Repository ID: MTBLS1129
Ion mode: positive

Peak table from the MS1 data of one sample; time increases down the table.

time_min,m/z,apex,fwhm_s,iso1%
0.56,276.106,2.3e4,2,-
0.56,346.995,7.1e3,2,-
0.56,380.115,3.9e3,3,-
0.56,305.084,3.8e3,3,-
0.57,285.981,1.8e4,3,-
0.57,302.970,3.9e3,2,-
0.57,380.121,3.3e3,3,-
0.57,123.056,2.3e4,2,-
0.57,234.012,2.0e4,2,-
0.57,87.027,1.8e4,2,-
0.57,435.028,1.0e4,1,-
0.57,102.055,7.7e3,3,-
0.57,218.034,6.1e3,1,-
0.57,335.058,5.7e3,2,-
0.57,359.036,4.4e3,2,-
0.57,353.028,4.3e3,1,-
0.57,270.000,3.8e3,3,-
0.57,419.062,3.5e3,5,-
0.57,106.048,3.4e3,2,-
0.57,524.055,3.3e3,2,-
0.58,265.023,2.0e4,5,-
0.58,422.017,1.1e4,2,-
0.58,249.046,3.9e3,4,-
0.58,370.944,3.5e3,4,-
0.59,460.083,1.3e4,3,20
0.59,308.066,1.0e4,2,-
0.59,316.054,4.6e3,5,-
0.59,324.547,3.5e3,2,-
0.59,322.044,9.5e3,4,-
0.59,340.015,9.0e3,2,-
0.59,298.507,8.2e3,2,-
0.59,444.105,4.1e3,2,-
0.60,224.042,1.9e4,3,-
0.60,317.537,1.1e4,2,22
0.60,401.061,8.2e3,3,-
0.60,350.087,6.0e3,3,-
0.60,309.543,3.6e3,2,-
0.60,378.075,3.5e3,2,-
0.60,138.668,2.3e4,2,-
0.60,295.057,1.9e4,2,-
0.60,120.019,1.8e4,3,6
0.60,341.060,1.4e4,2,-
0.60,292.000,1.3e4,2,24
0.60,138.779,1.2e4,2,-
0.60,236.970,1.1e4,2,-
0.60,94.040,1.0e4,3,-
0.60,393.025,9.2e3,3,24
0.60,312.032,8.5e3,2,-
0.60,216.020,6.9e3,2,-
0.60,375.024,6.1e3,3,-
0.60,360.017,5.7e3,2,30
0.60,329.042,5.4e3,3,-
0.60,177.024,4.7e3,3,-
0.60,342.057,4.5e3,3,-
0.60,134.527,4.2e3,2,-
0.60,224.538,4.0e3,2,-
0.60,288.941,4.0e3,3,-
0.60,544.919,3.8e3,3,-
0.60,447.068,3.7e3,2,-
0.60,155.056,3.6e3,2,-
0.60,165.026,3.5e3,2,-
0.60,424.985,3.4e3,3,-
0.60,309.015,3.2e3,3,-
0.61,156.020,1.6e4,2,16
0.61,108.513,8.7e3,3,-
0.61,239.009,7.7e3,3,-
0.61,300.006,6.4e3,3,-
0.61,206.021,6.3e3,3,-
0.61,88.000,5.4e3,3,-
0.61,207.020,4.9e3,2,-
0.61,288.028,4.5e3,3,-
0.61,208.975,4.5e3,3,-
0.61,296.055,4.4e3,3,-
0.61,224.992,3.4e3,2,-
0.61,290.978,4.5e3,4,-
0.61,97.006,3.5e3,2,-
0.62,237.989,1.7e4,3,-
0.62,117.519,8.7e3,3,-
0.62,258.107,3.9e3,3,-
0.63,387.186,5.5e3,4,19
0.63,134.117,4.1e3,12,-
0.64,229.155,8.0e3,3,-
0.64,214.917,5.3e3,3,-
0.64,193.930,3.7e3,3,-
0.64,293.117,3.5e3,3,32
0.64,154.989,3.7e3,2,-
0.65,547.281,4.5e3,4,25
0.65,213.121,3.2e3,6,-
0.66,199.108,6.2e3,4,-
0.66,283.981,3.3e3,3,-
0.66,294.101,1.4e4,3,-
0.66,312.111,7.9e3,3,-
0.66,276.089,5.0e3,4,-
0.66,281.020,5.0e3,5,-
0.66,245.074,3.9e3,3,-
0.66,134.521,3.8e3,6,-
0.67,125.517,1.0e4,6,-
0.67,197.129,2.1e4,4,-
0.67,255.003,1.3e4,3,-
0.67,257.063,6.9e3,1,-
0.67,439.976,4.2e3,4,-
0.67,360.138,3.8e3,4,-
0.67,164.023,3.8e3,2,31
0.67,190.989,3.8e3,5,-
0.68,327.047,1.7e4,3,26
0.68,255.006,1.3e4,6,-
0.68,306.975,8.0e3,3,-
0.68,156.076,7.9e3,6,-
0.68,253.981,5.3e3,6,-
0.68,252.172,3.2e3,3,-
0.68,181.522,3.2e3,3,-
0.68,389.024,2.2e4,3,20
0.68,455.951,1.5e4,4,-
0.68,336.007,1.4e4,3,-
0.68,532.999,1.3e4,4,-
0.68,345.052,1.0e4,3,-
0.68,346.133,9.9e3,4,-
0.68,262.044,7.2e3,4,-
0.68,373.048,7.0e3,3,-
0.68,313.021,5.6e3,6,-
0.68,478.940,5.3e3,5,-
0.68,607.979,5.0e3,4,-
0.68,548.975,4.6e3,3,-
0.68,163.018,4.6e3,5,-
0.68,384.046,4.6e3,3,-
0.68,362.031,4.5e3,3,-
0.68,402.024,4.5e3,3,-
0.68,403.980,4.4e3,5,31
0.68,216.035,4.2e3,2,-
0.68,227.140,4.2e3,5,-
0.68,339.007,3.9e3,3,36
0.68,379.071,3.8e3,4,-
0.68,475.502,3.7e3,3,-
0.68,316.000,3.6e3,2,-
0.68,584.992,3.5e3,4,-
0.68,368.066,3.2e3,4,-
0.69,418.001,2.4e4,3,-
0.69,248.030,2.2e4,3,-
0.69,495.051,2.2e4,3,-
0.69,250.025,2.0e4,5,10
0.69,175.022,1.9e4,3,-
0.69,426.082,1.7e4,3,23
0.69,221.014,1.7e4,4,-
0.69,494.032,1.7e4,3,-
0.69,350.057,1.3e4,3,27
0.69,440.993,1.3e4,3,-
0.69,135.030,1.3e4,4,-
0.69,456.083,1.3e4,2,35
0.69,167.997,1.2e4,5,-
0.69,304.052,1.1e4,2,18
0.69,433.092,1.0e4,3,-
0.69,315.049,9.2e3,4,-
0.69,236.536,9.2e3,3,-
0.69,241.153,8.7e3,5,-
0.69,395.013,8.4e3,4,-
0.69,227.035,8.2e3,5,-
0.69,229.973,7.5e3,4,-
0.69,479.077,7.2e3,2,31
0.69,525.984,7.1e3,4,23
0.69,517.021,6.9e3,3,30
0.69,496.047,6.3e3,3,-
0.69,375.996,6.2e3,3,-
0.69,396.043,5.8e3,3,40
0.69,278.556,5.4e3,3,-
0.69,383.022,5.3e3,4,-
0.69,239.050,5.1e3,5,-
0.69,548.968,4.7e3,4,-
0.69,329.985,4.5e3,5,-
0.69,350.501,4.4e3,3,-
0.69,322.062,4.4e3,3,-
0.69,410.104,4.2e3,3,-
0.69,164.025,4.0e3,2,-
0.69,152.019,3.7e3,3,-
0.69,432.964,3.7e3,4,-
0.69,419.033,3.7e3,2,-
0.69,317.042,3.5e3,2,-
0.69,160.519,3.4e3,4,-
0.69,380.510,3.2e3,3,-
0.69,320.533,3.2e3,3,-
0.70,181.021,2.4e4,4,-
0.70,232.013,2.4e4,5,-
0.70,487.019,2.1e4,3,19
0.70,348.068,1.3e4,4,-
0.70,273.038,1.2e4,2,-
0.70,209.022,8.2e3,5,-
0.70,237.995,8.0e3,4,-
0.70,252.965,7.6e3,4,-
0.70,121.991,6.7e3,4,-
0.70,275.073,3.8e3,3,-
0.70,146.522,3.8e3,4,-
0.70,415.018,3.7e3,3,30
0.70,285.038,3.5e3,2,-
0.70,473.965,3.4e3,4,-
0.70,308.027,3.4e3,3,-
0.70,91.019,3.2e3,6,-
0.70,84.044,1.3e4,5,-
0.70,257.059,7.6e3,2,-
0.70,198.023,7.2e3,5,-
0.70,116.511,6.7e3,5,-
0.70,140.001,5.3e3,4,-
